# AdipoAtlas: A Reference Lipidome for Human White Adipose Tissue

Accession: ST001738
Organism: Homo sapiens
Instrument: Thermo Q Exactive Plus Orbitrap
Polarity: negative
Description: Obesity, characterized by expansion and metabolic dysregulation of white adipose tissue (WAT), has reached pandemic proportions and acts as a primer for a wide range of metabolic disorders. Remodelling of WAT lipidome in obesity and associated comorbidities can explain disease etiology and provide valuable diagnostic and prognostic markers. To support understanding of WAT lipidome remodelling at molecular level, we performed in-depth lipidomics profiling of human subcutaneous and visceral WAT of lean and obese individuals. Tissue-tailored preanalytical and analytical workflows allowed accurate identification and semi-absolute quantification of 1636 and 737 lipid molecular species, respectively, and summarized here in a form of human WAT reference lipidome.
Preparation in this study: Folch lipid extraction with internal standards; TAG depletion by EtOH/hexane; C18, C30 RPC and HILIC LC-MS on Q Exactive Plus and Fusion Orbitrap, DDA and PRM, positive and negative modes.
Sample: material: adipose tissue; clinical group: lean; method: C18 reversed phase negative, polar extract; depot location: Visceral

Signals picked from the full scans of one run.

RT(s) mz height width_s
30 132.868 3.4e6 2
31 190.928 5.3e7 2
31 336.859 4.8e7 3
31 102.949 2.5e7 2
31 308.864 1.4e7 3
31 482.788 6.2e6 3
31 334.863 6.1e6 3
31 307.856 4.9e6 3
31 144.943 3.8e6 2
31 188.933 3.5e6 2
31 408.788 3.0e6 2
31 335.862 2.9e6 3
31 262.858 2.8e6 3
31 326.830 2.3e6 5
31 306.868 1.7e6 2
31 145.942 1.7e6 2
31 353.849 1.6e6 3
31 100.953 1.5e6 2
31 231.931 1.5e6 3
31 189.931 1.5e6 3
31 180.899 1.3e6 10
31 207.918 1.3e6 3
31 396.788 1.2e6 2
31 146.938 6.2e7 2
31 235.926 6.4e6 5
31 207.931 4.8e6 5
31 554.718 3.1e6 3
31 249.978 1.7e6 5
32 206.973 4.3e6 12
32 184.007 1.3e6 10
33 178.978 6.2e6 20
38 132.868 2.1e6 11
53 134.865 2.6e6 3
54 102.957 2.0e6 2
56 112.985 3.3e7 4
56 132.868 3.4e6 5
57 134.865 1.9e6 11
57 170.944 1.2e6 3
58 102.957 8.7e6 4
58 296.890 2.1e6 4
58 298.887 1.2e6 4
59 306.919 7.0e6 5
59 238.931 6.1e6 5
59 374.906 4.1e6 5
59 442.894 3.7e6 5
59 510.881 2.9e6 5
59 156.963 2.8e6 6
59 578.869 2.0e6 5
59 228.903 1.4e6 4
59 129.976 1.3e6 6
59 112.985 6.1e7 5
59 248.960 2.1e7 7
59 316.948 1.6e7 6
59 384.935 9.2e6 6
59 180.973 8.0e6 7
59 452.923 7.3e6 6
59 520.910 4.6e6 6
59 588.897 3.1e6 7
59 113.989 1.4e6 8
59 656.885 1.3e6 8
60 112.985 6.0e7 5
72 178.978 1.6e6 5
75 145.087 1.4e6 4
80 174.956 1.7e6 17
80 242.176 1.3e6 10
83 178.978 2.7e6 17
84 203.065 3.4e6 8
86 116.928 1.5e6 20
87 174.956 1.9e6 9
89 206.973 1.5e6 19
93 178.978 2.6e6 5
93 174.956 2.0e6 8
93 212.075 1.4e6 5
95 116.928 1.5e6 12
95 212.075 1.2e6 2
96 206.973 1.5e6 8
97 178.978 2.9e6 4
98 178.978 2.8e6 8
100 212.075 1.4e6 10
104 116.928 1.4e6 8
107 174.956 2.1e6 11
108 178.978 2.6e6 3
108 206.973 1.4e6 6
111 174.956 2.1e6 3
115 174.956 2.2e6 9
115 116.928 1.4e6 11
123 212.075 1.3e6 4
126 212.075 1.4e6 3
132 293.176 1.5e7 12
133 212.075 1.4e6 28
138 206.973 1.3e6 22
139 178.978 2.3e6 33
139 239.129 1.4e6 13
141 132.868 1.3e6 4
147 178.978 2.3e6 12
147 132.868 1.4e6 8
148 174.956 2.2e6 30
154 206.973 1.2e6 5
156 132.868 1.3e6 6
159 174.956 2.3e6 11
